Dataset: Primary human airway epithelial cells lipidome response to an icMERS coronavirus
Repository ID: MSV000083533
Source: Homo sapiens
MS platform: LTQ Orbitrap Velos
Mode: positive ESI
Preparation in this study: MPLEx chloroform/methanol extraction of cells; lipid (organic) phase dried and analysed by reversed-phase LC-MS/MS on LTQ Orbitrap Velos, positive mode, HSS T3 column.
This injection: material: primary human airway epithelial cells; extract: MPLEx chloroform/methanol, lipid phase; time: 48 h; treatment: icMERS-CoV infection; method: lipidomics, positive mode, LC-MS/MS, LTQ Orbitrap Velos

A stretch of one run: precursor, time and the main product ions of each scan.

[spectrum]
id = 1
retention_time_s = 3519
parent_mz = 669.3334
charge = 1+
#	m/z	intensità [%]
1	295.314	77
2	340.058	25
3	650.779	15
4	652.259	100

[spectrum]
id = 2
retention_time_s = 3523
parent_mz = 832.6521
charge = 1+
#	m/z	intensità [%]
1	184.038	14
2	355.148	17
3	429.143	7
4	468.390	8
5	494.406	15
6	646.948	6
7	647.684	49
8	649.641	25
9	691.389	8
10	772.732	12
11	773.602	100
12	774.733	23
13	814.671	42
14	815.680	9

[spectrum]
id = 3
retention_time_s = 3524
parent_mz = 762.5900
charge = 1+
#	m/z	intensità [%]
1	184.105	100
2	185.095	32
3	186.092	12

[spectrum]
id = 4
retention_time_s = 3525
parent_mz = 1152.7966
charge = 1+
#	m/z	intensità [%]
1	647.766	15
2	648.744	20
3	664.719	28
4	665.820	58
5	666.831	100
6	810.859	10
7	827.372	33
8	828.802	11
9	972.933	21
10	988.969	14
11	990.034	22
12	990.964	67
13	1134.894	8
14	1144.819	12

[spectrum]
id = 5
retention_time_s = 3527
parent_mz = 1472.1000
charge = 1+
#	m/z	intensità [%]
1	364.335	7
2	390.284	5
3	603.631	29
4	604.613	36
5	605.557	22
6	629.598	100
7	702.628	15
8	726.539	13
9	727.605	13
10	728.578	11
11	744.598	18
12	745.680	23
13	746.630	16
14	770.660	74

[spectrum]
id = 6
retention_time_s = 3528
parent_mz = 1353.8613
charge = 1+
#	m/z	intensità [%]
1	568.749	8
2	664.763	6
3	768.697	5
4	774.747	6
5	786.736	100
6	813.808	10
7	814.951	6
8	914.710	12
9	969.947	5
10	971.690	6
11	987.216	5
12	1320.506	16
13	1328.543	6
14	1336.209	9

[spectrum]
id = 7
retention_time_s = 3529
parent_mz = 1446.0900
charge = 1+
#	m/z	intensità [%]
1	364.371	10
2	390.352	5
3	603.588	100
4	629.640	50
5	676.732	5
6	702.677	23
7	744.561	72
8	770.594	47
9	966.888	10
10	992.982	15

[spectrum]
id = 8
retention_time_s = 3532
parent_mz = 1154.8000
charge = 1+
#	m/z	intensità [%]
1	387.254	13
2	525.762	13
3	606.273	24
4	665.776	13
5	667.686	22
6	668.840	28
7	813.123	21
8	813.850	100
9	898.064	15
10	992.801	34
11	994.120	14
12	1083.656	18
13	1096.079	16
14	1137.060	29

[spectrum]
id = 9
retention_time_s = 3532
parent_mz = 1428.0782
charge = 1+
#	m/z	intensità [%]
1	339.336	6
2	364.389	38
3	390.247	15
4	561.618	12
5	585.640	10
6	684.695	5
7	702.623	64
8	708.791	6
9	726.585	100
10	752.763	15
11	924.334	5
12	924.991	27
13	948.942	15
14	974.976	9

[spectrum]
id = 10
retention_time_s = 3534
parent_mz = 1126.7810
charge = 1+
#	m/z	intensità [%]
1	434.336	9
2	498.545	100
3	500.432	17
4	522.395	11
5	539.396	24
6	549.912	9
7	551.545	8
8	640.743	41
9	803.020	15
10	813.821	11
11	964.826	34
12	1047.296	16
13	1068.745	11
14	1108.802	25

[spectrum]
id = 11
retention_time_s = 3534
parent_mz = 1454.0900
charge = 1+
#	m/z	intensità [%]
1	339.385	4
2	363.258	12
3	364.316	13
4	390.255	31
5	611.630	14
6	702.683	37
7	726.618	7
8	727.662	10
9	728.666	5
10	734.684	6
11	752.655	100
12	950.836	15
13	974.974	9
14	1394.134	4

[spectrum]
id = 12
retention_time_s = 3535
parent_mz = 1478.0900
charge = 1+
#	m/z	intensità [%]
1	363.303	10
2	364.290	17
3	390.364	31
4	585.677	11
5	718.692	93
6	726.627	73
7	732.695	12
8	734.601	17
9	744.771	17
10	752.627	99
11	760.621	100
12	774.674	13
13	974.712	36
14	975.389	10

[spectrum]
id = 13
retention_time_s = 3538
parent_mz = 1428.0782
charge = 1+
#	m/z	intensità [%]
1	364.364	67
2	365.285	22
3	390.302	27
4	391.422	16
5	702.643	87
6	703.656	85
7	704.723	25
8	726.613	44
9	727.625	100
10	728.633	98
11	925.743	24
12	926.911	49
13	949.921	16
14	950.833	45

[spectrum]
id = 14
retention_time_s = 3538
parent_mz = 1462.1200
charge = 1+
#	m/z	intensità [%]
1	617.706	9
2	618.634	18
3	619.707	8
4	703.650	6
5	718.711	100
6	732.687	18
7	744.744	98
8	758.718	18
9	759.712	12
10	760.760	41
11	901.750	9
12	927.773	7
13	1403.317	6

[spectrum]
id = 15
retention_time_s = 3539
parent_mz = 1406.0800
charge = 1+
#	m/z	intensità [%]
1	339.379	21
2	340.286	9
3	364.384	32
4	365.357	23
5	390.458	11
6	561.571	11
7	562.663	17
8	563.660	7
9	702.651	61
10	703.611	100
11	704.697	39
12	925.969	19
13	926.906	25
14	952.924	9

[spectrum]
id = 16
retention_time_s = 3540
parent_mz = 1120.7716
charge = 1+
#	m/z	intensità [%]
1	420.369	76
2	494.259	63
3	533.444	90
4	534.390	87
5	540.811	88
6	604.551	68
7	615.773	82
8	633.779	100
9	637.559	83
10	717.238	65
11	741.862	75
12	854.549	60
13	914.962	77
14	1103.001	61

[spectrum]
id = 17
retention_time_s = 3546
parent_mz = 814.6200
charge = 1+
#	m/z	intensità [%]
1	184.049	100
2	185.026	25
3	186.010	11
4	629.588	9

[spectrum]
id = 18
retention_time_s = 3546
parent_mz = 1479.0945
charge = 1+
#	m/z	intensità [%]
1	390.345	47
2	587.681	9
3	719.642	19
4	720.654	30
5	727.670	15
6	728.645	60
7	752.593	100
8	753.694	17
9	754.678	9
10	760.556	30
11	761.698	15
12	778.587	15
13	976.925	21
14	1000.860	22

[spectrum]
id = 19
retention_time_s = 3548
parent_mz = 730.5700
#	m/z	intensità [%]
1	184.074	64
2	339.290	64
3	340.294	100
4	341.296	62
5	390.277	9
6	391.281	16
7	392.284	10

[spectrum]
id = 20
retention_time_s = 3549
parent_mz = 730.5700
#	m/z	intensità [%]
1	184.044	4
2	339.326	14
3	340.293	23
4	341.301	12
5	390.322	71
6	391.313	100
7	392.282	55
8	711.646	11
9	712.650	26

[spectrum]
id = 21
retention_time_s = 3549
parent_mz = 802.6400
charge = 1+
#	m/z	intensità [%]
1	184.056	100
2	185.038	32
3	186.044	8
4	617.681	5
5	743.664	5
6	744.703	4
7	784.777	11

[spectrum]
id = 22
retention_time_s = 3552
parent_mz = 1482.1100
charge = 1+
#	m/z	intensità [%]
1	390.306	69
2	391.279	50
3	720.681	46
4	721.755	38
5	728.700	44
6	729.669	59
7	730.684	31
8	752.641	68
9	753.631	100
10	754.591	63
11	760.768	19
12	761.764	36
13	977.832	19
14	1003.004	28

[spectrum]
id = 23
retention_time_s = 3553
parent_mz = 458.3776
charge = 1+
#	m/z	intensità [%]
1	457.466	53
2	458.458	100

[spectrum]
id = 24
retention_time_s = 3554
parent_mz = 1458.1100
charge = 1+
#	m/z	intensità [%]
1	340.360	8
2	390.279	41
3	391.298	24
4	587.629	8
5	588.681	11
6	728.668	55
7	729.658	100
8	730.632	45
9	753.715	9
10	754.725	9
11	755.717	10
12	976.819	11
13	977.977	20
14	978.959	28

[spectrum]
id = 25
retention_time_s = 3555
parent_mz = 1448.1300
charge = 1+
#	m/z	intensità [%]
1	579.669	6
2	603.612	54
3	604.597	100
4	605.647	57
5	702.758	12
6	703.840	21
7	704.750	12
8	720.762	6
9	744.629	29
10	745.703	70
11	746.749	46
12	968.521	19
13	969.144	10
14	1430.306	6

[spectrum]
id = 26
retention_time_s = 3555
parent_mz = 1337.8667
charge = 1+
#	m/z	intensità [%]
1	348.200	21
2	451.839	24
3	647.791	38
4	648.648	20
5	770.615	100
6	772.597	22
7	774.769	20
8	786.598	90
9	800.612	37
10	973.001	77
11	1063.769	22
12	1134.769	41
13	1218.442	26
14	1284.047	23

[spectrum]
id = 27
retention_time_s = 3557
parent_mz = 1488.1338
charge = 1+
#	m/z	intensità [%]
1	744.645	100
2	745.666	59
3	758.636	8
4	759.797	13
5	760.658	15
6	770.688	5
7	786.743	13
8	787.742	9
9	927.755	7
10	928.913	5
11	1374.118	5

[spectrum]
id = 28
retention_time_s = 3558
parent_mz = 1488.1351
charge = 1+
#	m/z	intensità [%]
1	617.728	6
2	618.719	12
3	619.754	6
4	718.725	4
5	729.724	6
6	744.656	100
7	758.701	16
8	759.766	7
9	760.674	9
10	786.830	12
11	927.791	9

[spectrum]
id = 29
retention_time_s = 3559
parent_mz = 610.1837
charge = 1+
#	m/z	intensità [%]
1	149.045	16
2	167.056	6
3	221.085	22
4	239.095	18
5	281.052	11
6	285.010	26
7	299.062	22
8	344.977	5
9	355.071	100
10	400.986	10
11	415.037	10
12	418.996	9

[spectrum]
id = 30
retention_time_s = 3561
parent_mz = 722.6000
#	m/z	intensità [%]
1	184.074	100
2	185.077	24
3	186.078	10

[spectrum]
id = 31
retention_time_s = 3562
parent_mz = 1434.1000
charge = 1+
#	m/z	intensità [%]
1	339.270	24
2	364.417	24
3	390.343	36
4	391.320	44
5	563.778	26
6	591.656	100
7	703.777	42
8	704.588	61
9	729.829	46
10	730.652	52
11	731.730	34
12	732.588	33
13	952.695	35
14	953.958	42

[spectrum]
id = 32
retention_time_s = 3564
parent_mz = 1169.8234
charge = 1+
#	m/z	intensità [%]
1	466.900	53
2	567.365	66
3	640.961	58
4	706.562	65
5	744.690	82
6	772.327	63
7	800.636	54
8	810.469	70
9	846.390	68
10	887.918	53
11	1007.911	84
12	1110.245	100
13	1151.837	61
14	1152.915	72

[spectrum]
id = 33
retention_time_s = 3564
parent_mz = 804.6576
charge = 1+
#	m/z	intensità [%]
1	184.074	100
2	185.077	21
3	186.078	13

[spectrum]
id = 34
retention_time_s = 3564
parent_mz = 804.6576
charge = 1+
#	m/z	intensità [%]
1	184.011	100
2	184.968	23
3	186.098	13
4	309.356	11
5	605.844	8
6	619.613	87
7	642.688	12
8	663.767	13
9	744.804	7
10	745.705	29
11	746.609	9
12	761.415	7
13	786.702	38
14	787.870	12

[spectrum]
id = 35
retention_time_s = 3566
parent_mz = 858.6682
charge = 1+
#	m/z	intensità [%]
1	92.006	7
2	106.898	8
3	130.133	7
4	184.074	100
5	248.104	19
6	253.202	7
7	281.194	7
8	337.891	7
9	440.467	6
10	468.888	7
11	473.256	7
12	549.149	9
13	673.609	15
14	801.480	7

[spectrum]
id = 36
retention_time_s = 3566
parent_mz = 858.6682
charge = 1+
#	m/z	intensità [%]
1	468.554	5
2	673.697	100
3	798.767	4
4	799.738	6
5	800.840	15
6	840.758	12

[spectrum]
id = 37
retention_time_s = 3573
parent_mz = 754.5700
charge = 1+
#	m/z	intensità [%]
1	363.345	13
2	364.346	25
3	365.359	20
4	390.334	83
5	391.358	100
6	392.358	61
7	393.348	5
8	574.671	7
9	587.616	5
10	613.661	72
11	736.699	41

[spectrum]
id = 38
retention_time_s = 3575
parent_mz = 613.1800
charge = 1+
#	m/z	intensità [%]
1	149.045	28
2	221.084	28
3	222.085	19
4	239.095	16
5	285.010	23
6	286.009	26
7	287.007	21
8	299.061	16
9	300.063	16
10	301.059	21
11	355.071	40
12	356.071	84
13	357.068	89
14	358.069	100

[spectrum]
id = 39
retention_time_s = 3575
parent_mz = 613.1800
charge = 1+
#	m/z	intensità [%]
1	222.192	5
2	282.073	7
3	283.095	6
4	355.139	40
5	356.116	72
6	357.120	100
7	358.121	94
8	372.183	5
9	373.217	5
10	374.198	6
11	580.179	17
12	596.205	13

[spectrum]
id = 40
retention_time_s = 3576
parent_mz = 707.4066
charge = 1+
#	m/z	intensità [%]
1	184.028	48
2	321.979	31
3	333.344	22
4	351.323	100
5	366.282	7
6	441.336	8
7	564.659	9
8	565.602	33
9	566.556	14
10	587.612	14
11	609.542	18
12	688.832	12
13	689.795	15
14	690.412	63

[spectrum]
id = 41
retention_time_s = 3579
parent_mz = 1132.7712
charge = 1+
#	m/z	intensità [%]
1	264.235	5
2	616.698	10
3	628.674	82
4	630.677	9
5	646.665	100
6	790.789	5
7	808.723	16
8	970.787	34

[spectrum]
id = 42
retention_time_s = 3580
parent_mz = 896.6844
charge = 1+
#	m/z	intensità [%]
1	294.108	46
2	310.073	20
3	320.212	16
4	336.202	18
5	656.485	10
6	702.611	25
7	710.805	8
8	711.777	78
9	755.727	13
10	836.806	11
11	837.614	21
12	838.761	100
13	878.757	35
14	879.792	22

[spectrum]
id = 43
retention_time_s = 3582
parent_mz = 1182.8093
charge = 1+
#	m/z	intensità [%]
1	473.483	48
2	554.363	35
3	579.396	45
4	580.344	33
5	606.301	26
6	678.821	58
7	696.887	100
8	859.029	33
9	1020.880	84
10	1062.199	41
11	1123.072	38
12	1138.137	23
13	1154.967	35
14	1164.936	69

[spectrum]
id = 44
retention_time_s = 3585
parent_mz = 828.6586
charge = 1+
#	m/z	intensità [%]
1	184.017	100
2	185.070	16
3	186.163	6
4	629.692	4
5	643.666	90
6	666.776	16
7	687.578	7
8	768.871	5
9	769.696	22
10	770.663	70
11	784.735	5
12	810.775	50
13	811.761	9

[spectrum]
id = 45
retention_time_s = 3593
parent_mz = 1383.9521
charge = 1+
#	m/z	intensità [%]
1	360.377	24
2	469.138	25
3	508.008	20
4	555.437	32
5	703.760	28
6	753.221	21
7	774.608	22
8	849.771	30
9	887.276	21
10	985.558	24
11	1013.635	43
12	1045.880	30
13	1294.922	33
14	1339.769	100

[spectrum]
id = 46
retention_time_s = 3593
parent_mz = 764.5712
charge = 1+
#	m/z	intensità [%]
1	102.128	24
2	125.000	6
3	184.074	100
4	185.077	24
5	186.078	13
6	264.269	28

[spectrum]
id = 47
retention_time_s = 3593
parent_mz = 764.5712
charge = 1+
#	m/z	intensità [%]
1	184.071	88
2	185.039	19
3	186.062	10
4	264.280	36
5	390.457	4
6	579.722	9
7	584.755	100
8	586.679	15
9	602.711	26
10	663.663	12
11	664.495	4
12	665.492	7

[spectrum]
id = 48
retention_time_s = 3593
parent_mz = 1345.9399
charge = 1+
#	m/z	intensità [%]
1	412.323	26
2	630.362	15
3	637.462	33
4	656.984	25
5	738.549	20
6	785.529	37
7	818.840	18
8	951.604	16
9	980.979	24
10	1134.855	17
11	1142.924	100
12	1200.007	32
13	1280.760	60
14	1329.171	18

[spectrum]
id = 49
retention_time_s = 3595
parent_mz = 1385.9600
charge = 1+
#	m/z	intensità [%]
1	499.866	35
2	684.583	71
3	756.365	39
4	760.949	69
5	814.453	42
6	868.597	39
7	1025.064	34
8	1096.465	45
9	1182.710	46
10	1217.408	70
11	1330.268	41
12	1337.667	62
13	1349.838	100
14	1363.333	50

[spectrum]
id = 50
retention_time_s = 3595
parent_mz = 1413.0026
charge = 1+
#	m/z	intensità [%]
1	433.049	76
2	569.100	58
3	573.327	47
4	748.779	48
5	863.960	47
6	1005.041	49
7	1010.169	49
8	1181.664	41
9	1202.973	100
10	1255.154	87
11	1273.529	52
12	1343.004	46
13	1374.904	45
14	1380.652	54

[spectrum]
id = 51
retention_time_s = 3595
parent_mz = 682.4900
#	m/z	intensità [%]
1	502.591	5
2	537.621	4
3	558.733	6
4	646.774	8
5	664.670	100
6	665.579	50

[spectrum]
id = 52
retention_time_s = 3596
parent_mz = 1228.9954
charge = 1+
#	m/z	intensità [%]
1	398.963	46
2	730.205	34
3	790.499	49
4	823.299	36
5	888.998	71
6	919.814	100
7	924.071	31
8	1111.559	34
9	1122.781	69
10	1141.255	40
11	1144.118	44
12	1182.335	45
13	1193.269	51
14	1211.085	73

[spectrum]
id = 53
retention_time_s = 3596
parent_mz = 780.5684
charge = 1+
#	m/z	intensità [%]
1	388.300	18
2	389.298	30
3	390.339	50
4	391.333	37
5	392.413	30
6	393.331	19
7	417.375	17
8	418.286	15
9	600.693	27
10	618.615	12
11	639.620	100
12	721.645	27
13	737.599	13
14	762.657	30

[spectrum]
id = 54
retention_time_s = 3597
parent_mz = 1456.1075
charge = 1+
#	m/z	intensità [%]
1	339.362	7
2	364.235	5
3	365.313	5
4	390.274	20
5	587.676	18
6	702.724	4
7	710.666	5
8	728.567	100
9	754.742	5
10	950.917	8
11	976.935	18

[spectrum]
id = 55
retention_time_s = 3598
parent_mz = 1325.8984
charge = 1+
#	m/z	intensità [%]
1	439.275	6
2	495.300	19
3	551.374	15
4	607.416	27
5	663.508	100

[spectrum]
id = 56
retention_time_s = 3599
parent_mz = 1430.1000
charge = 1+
#	m/z	intensità [%]
1	339.285	10
2	364.335	25
3	365.424	7
4	390.375	18
5	561.726	5
6	587.728	9
7	684.726	4
8	702.614	50
9	710.735	6
10	728.637	100
11	729.657	5
12	924.984	6
13	950.928	21

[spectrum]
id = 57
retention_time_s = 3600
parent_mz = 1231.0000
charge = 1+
#	m/z	intensità [%]
1	242.954	35
2	469.532	40
3	476.397	45
4	599.793	38
5	601.338	57
6	670.995	42
7	681.876	44
8	963.076	43
9	1041.919	52
10	1096.221	100
11	1144.493	35
12	1153.338	57
13	1168.720	51
14	1213.205	69

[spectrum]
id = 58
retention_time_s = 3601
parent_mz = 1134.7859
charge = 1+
#	m/z	intensità [%]
1	424.479	8
2	548.498	6
3	618.785	13
4	628.819	36
5	629.708	45
6	630.736	75
7	646.808	46
8	647.879	58
9	648.799	100
10	809.906	6
11	810.928	24
12	972.046	14
13	972.927	55
14	1117.005	10

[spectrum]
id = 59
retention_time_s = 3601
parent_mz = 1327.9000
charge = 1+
#	m/z	intensità [%]
1	440.466	9
2	495.476	39
3	496.389	35
4	551.496	22
5	552.515	22
6	553.479	6
7	607.608	41
8	608.586	41
9	609.530	19
10	636.679	5
11	663.614	67
12	664.570	100
13	665.514	54
14	781.879	6

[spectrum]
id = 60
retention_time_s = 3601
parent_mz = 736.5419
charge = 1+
#	m/z	intensità [%]
1	184.074	100
2	185.077	22
3	186.078	10
4	292.300	94

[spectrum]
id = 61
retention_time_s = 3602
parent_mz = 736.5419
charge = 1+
#	m/z	intensità [%]
1	184.032	42
2	185.054	9
3	292.303	65
4	663.500	100
5	664.640	5
6	718.722	6

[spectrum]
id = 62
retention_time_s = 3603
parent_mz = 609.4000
#	m/z	intensità [%]
1	440.207	4
2	441.211	9
3	495.266	4
4	496.271	40
5	497.273	100
6	551.313	5
7	552.335	22
8	553.336	81
9	609.397	19

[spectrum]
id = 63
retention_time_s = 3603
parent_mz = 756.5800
#	m/z	intensità [%]
1	184.074	84
2	293.304	4
3	365.306	53
4	366.309	100
5	367.312	55
6	390.278	10
7	391.281	15
8	392.285	7
9	495.241	6

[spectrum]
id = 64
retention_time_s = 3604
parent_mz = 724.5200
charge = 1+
#	m/z	intensità [%]
1	184.099	9
2	186.092	4
3	311.368	6
4	361.383	6
5	364.331	13
6	386.314	9
7	390.346	8
8	583.647	7
9	663.527	14
10	664.636	11
11	665.558	38
12	681.515	100
13	706.727	7

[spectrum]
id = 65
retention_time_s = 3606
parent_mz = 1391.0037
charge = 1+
#	m/z	intensità [%]
1	682.763	18
2	698.786	12
3	711.596	14
4	726.560	17
5	727.520	100
6	728.466	45
7	729.746	13
8	838.827	20
9	869.968	10
10	1026.962	12
11	1254.328	13
12	1346.336	10
13	1369.131	47
14	1385.807	13

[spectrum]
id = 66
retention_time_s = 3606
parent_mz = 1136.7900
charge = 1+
#	m/z	intensità [%]
1	506.322	57
2	531.605	20
3	535.736	40
4	630.678	50
5	631.864	35
6	646.852	20
7	649.719	100
8	650.658	76
9	990.842	30
10	1038.060	22
11	1057.555	21
12	1095.989	20
13	1100.319	21
14	1102.027	40

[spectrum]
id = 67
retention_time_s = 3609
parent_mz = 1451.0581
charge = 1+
#	m/z	intensità [%]
1	355.236	10
2	605.762	59
3	606.663	100
4	607.836	90
5	608.746	25
6	702.783	18
7	703.824	41
8	704.673	40
9	722.520	15
10	746.583	27
11	747.682	84
12	749.744	10
13	971.984	15
14	1376.207	18

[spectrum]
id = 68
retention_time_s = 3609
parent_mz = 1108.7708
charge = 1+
#	m/z	intensità [%]
1	333.918	31
2	535.514	41
3	576.484	28
4	602.816	43
5	603.733	65
6	604.638	75
7	621.788	76
8	622.737	100
9	629.855	24
10	767.054	29
11	768.365	31
12	989.578	25
13	1046.517	31
14	1091.078	79

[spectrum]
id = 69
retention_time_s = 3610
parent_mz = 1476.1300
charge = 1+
#	m/z	intensità [%]
1	365.307	10
2	390.347	11
3	589.663	7
4	605.613	64
5	606.640	100
6	607.695	37
7	728.690	25
8	729.666	46
9	730.645	27
10	746.623	37
11	747.657	56
12	748.695	32
13	995.960	9
14	996.976	9

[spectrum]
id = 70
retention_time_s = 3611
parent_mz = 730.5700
#	m/z	intensità [%]
1	339.316	16
2	340.342	19
3	341.328	10
4	364.300	50
5	365.304	82
6	366.310	58
7	367.339	13
8	390.327	63
9	391.319	100
10	392.321	68
11	393.312	15
12	589.617	90
13	711.664	14
14	712.641	50

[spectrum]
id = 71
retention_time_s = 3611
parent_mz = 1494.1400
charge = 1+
#	m/z	intensità [%]
1	184.074	100
2	185.077	7
3	551.311	5
4	605.551	27
5	606.554	44
6	607.557	22
7	1151.087	4
8	1185.175	8
9	1269.449	7
10	1403.374	5

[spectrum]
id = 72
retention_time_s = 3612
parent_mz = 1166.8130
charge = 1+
#	m/z	intensità [%]
1	526.162	13
2	554.401	24
3	604.803	30
4	661.631	22
5	679.833	30
6	680.822	100
7	779.021	18
8	835.215	15
9	842.995	18
10	1031.955	30
11	1034.768	23
12	1068.997	17
13	1072.848	21
14	1149.065	57

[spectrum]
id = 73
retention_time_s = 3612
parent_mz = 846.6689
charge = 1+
#	m/z	intensità [%]
1	184.087	20
2	260.120	6
3	659.687	10
4	660.726	18
5	661.785	100
6	705.721	5
7	786.738	7
8	788.796	19
9	828.645	10
10	829.522	6

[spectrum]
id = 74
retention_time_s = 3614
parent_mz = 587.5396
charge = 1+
#	m/z	intensità [%]
1	135.114	6
2	161.166	4
3	175.194	5
4	261.293	6
5	264.261	9
6	277.329	5
7	279.279	48
8	287.250	14
9	305.350	49
10	307.357	18
11	341.418	4
12	513.593	6
13	551.685	14
14	569.618	100

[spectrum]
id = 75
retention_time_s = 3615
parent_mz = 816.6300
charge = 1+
#	m/z	intensità [%]
1	184.028	100
2	185.028	29
3	186.059	9
4	631.655	43
5	798.766	6

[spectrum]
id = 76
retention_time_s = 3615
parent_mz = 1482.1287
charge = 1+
#	m/z	intensità [%]
1	365.452	9
2	390.362	44
3	391.270	19
4	587.700	9
5	614.675	9
6	720.833	9
7	721.828	9
8	728.708	60
9	729.722	54
10	754.678	82
11	755.679	100
12	976.917	9
13	977.994	31
14	1004.061	11

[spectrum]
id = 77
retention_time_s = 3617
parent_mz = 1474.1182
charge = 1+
#	m/z	intensità [%]
1	390.351	10
2	605.583	100
3	728.661	43
4	746.571	56
5	968.799	4
6	994.831	8

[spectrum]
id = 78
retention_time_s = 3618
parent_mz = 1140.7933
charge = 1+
#	m/z	intensità [%]
1	437.353	25
2	466.175	21
3	520.367	29
4	531.477	18
5	536.491	52
6	553.495	72
7	554.469	55
8	616.782	25
9	654.877	60
10	978.803	100
11	1017.873	34
12	1021.812	40
13	1087.013	22
14	1123.137	53

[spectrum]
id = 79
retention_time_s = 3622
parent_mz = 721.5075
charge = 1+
#	m/z	intensità [%]
1	184.079	100
2	185.061	29
3	579.739	4
4	580.678	6
5	581.630	27
6	663.547	43
7	704.593	7

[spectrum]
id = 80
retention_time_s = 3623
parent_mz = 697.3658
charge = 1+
#	m/z	intensità [%]
1	305.294	18
2	323.308	100
3	340.013	30
4	678.864	11
5	680.241	95

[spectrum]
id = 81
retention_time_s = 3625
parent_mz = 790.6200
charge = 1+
#	m/z	intensità [%]
1	184.070	100
2	185.054	28
3	186.007	10

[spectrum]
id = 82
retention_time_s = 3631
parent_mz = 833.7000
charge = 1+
#	m/z	intensità [%]
1	184.022	100
2	185.037	29
3	186.084	10
4	774.671	16
5	815.825	13

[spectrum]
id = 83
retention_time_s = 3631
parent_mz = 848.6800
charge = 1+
#	m/z	intensità [%]
1	184.112	100
2	185.163	9
3	540.388	5
4	661.681	7
5	663.783	31
6	665.635	11
7	668.819	9
8	686.793	7
9	707.713	19
10	762.737	5
11	788.967	10
12	789.763	57
13	790.775	69
14	830.797	43

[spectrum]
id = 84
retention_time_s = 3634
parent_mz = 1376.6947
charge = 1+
#	m/z	intensità [%]
1	421.278	56
2	433.177	46
3	614.760	43
4	631.755	100
5	766.501	69
6	816.624	87
7	864.044	64
8	966.643	55
9	1061.969	44
10	1225.056	53
11	1236.406	68
12	1344.396	99
13	1346.262	80
14	1359.352	88

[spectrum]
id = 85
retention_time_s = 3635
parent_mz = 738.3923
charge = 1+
#	m/z	intensità [%]
1	184.086	5
2	264.315	10
3	390.381	10
4	400.415	4
5	558.760	21
6	575.676	5
7	576.773	6
8	597.751	6
9	663.534	56
10	695.582	100
11	719.921	6
12	720.772	8

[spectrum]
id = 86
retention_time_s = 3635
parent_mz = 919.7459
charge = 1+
#	m/z	intensità [%]
1	184.074	100
2	356.106	15
3	357.109	18
4	358.111	9

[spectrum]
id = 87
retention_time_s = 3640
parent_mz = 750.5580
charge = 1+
#	m/z	intensità [%]
1	184.122	12
2	390.321	26
3	412.384	7
4	606.618	7
5	607.674	38
6	608.620	22
7	609.643	100
8	626.612	7
9	627.705	6
10	663.608	10
11	707.572	74
12	732.706	9

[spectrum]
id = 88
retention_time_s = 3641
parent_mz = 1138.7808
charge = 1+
#	m/z	intensità [%]
1	404.431	36
2	412.348	41
3	484.252	29
4	518.534	43
5	524.461	30
6	535.374	100
7	536.321	88
8	578.271	29
9	634.828	67
10	652.799	93
11	934.902	34
12	976.968	35
13	1082.806	33
14	1120.929	33

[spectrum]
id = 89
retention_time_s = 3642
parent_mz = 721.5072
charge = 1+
#	m/z	intensità [%]
1	184.085	100
2	184.996	8
3	371.168	16
4	579.728	4
5	580.783	16

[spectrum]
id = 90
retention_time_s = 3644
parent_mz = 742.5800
#	m/z	intensità [%]
1	339.333	12
2	353.356	25
3	378.337	9
4	390.317	100
5	390.966	5
6	404.333	68
7	601.624	9
8	724.658	29

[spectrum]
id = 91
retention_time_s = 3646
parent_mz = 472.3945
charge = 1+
#	m/z	intensità [%]
1	471.458	32
2	472.446	100
